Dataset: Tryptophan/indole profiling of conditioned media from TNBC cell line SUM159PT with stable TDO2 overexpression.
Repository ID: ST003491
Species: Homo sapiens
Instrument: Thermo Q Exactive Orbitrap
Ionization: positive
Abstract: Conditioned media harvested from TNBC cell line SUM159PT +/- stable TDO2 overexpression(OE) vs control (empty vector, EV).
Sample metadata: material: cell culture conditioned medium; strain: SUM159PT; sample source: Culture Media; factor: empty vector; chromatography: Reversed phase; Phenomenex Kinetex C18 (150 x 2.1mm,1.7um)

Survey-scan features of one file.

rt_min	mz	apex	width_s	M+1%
1.28	133.927	1.4e4	8	-
1.28	154.996	1.4e4	3	-
1.28	149.966	1.4e4	3	-
1.28	112.520	1.3e4	4	-
1.28	95.545	1.3e4	3	-
1.28	152.047	1.2e4	5	-
1.28	122.547	5.0e5	10	-
1.28	125.986	4.6e5	44	-
1.28	130.008	4.2e5	43	-
1.28	162.998	3.3e5	41	-
1.28	131.974	3.2e5	34	-
1.28	145.035	2.5e5	51	-
1.28	148.018	2.3e5	42	-
1.28	114.558	4.0e4	6	-
1.28	131.534	3.2e4	20	-
1.28	155.991	2.8e4	31	-
1.28	110.518	2.7e4	25	-
1.28	245.095	2.0e4	11	-
1.28	213.185	2.0e4	19	-
1.28	194.096	1.8e4	16	-
1.28	122.096	1.5e4	3	-
1.28	169.960	1.5e4	8	-
1.28	93.021	1.4e4	4	-
1.28	216.018	1.4e4	6	-
1.28	121.101	1.2e4	5	-
1.28	81.014	1.2e4	5	-
1.29	97.514	1.6e5	36	-
1.29	99.044	1.2e5	3	-
1.29	77.999	7.1e4	27	-
1.29	112.062	3.9e4	42	-
1.29	103.095	1.5e4	20	-
1.29	159.102	1.5e4	5	-
1.29	127.112	1.4e4	12	-
1.29	129.054	1.2e4	3	-
1.29	159.964	1.2e4	4	-
1.30	110.522	1.8e5	3	-
1.30	250.093	5.8e4	2	-
1.30	130.533	2.1e4	10	-
1.30	103.032	2.0e4	21	-
1.30	88.509	1.7e4	7	-
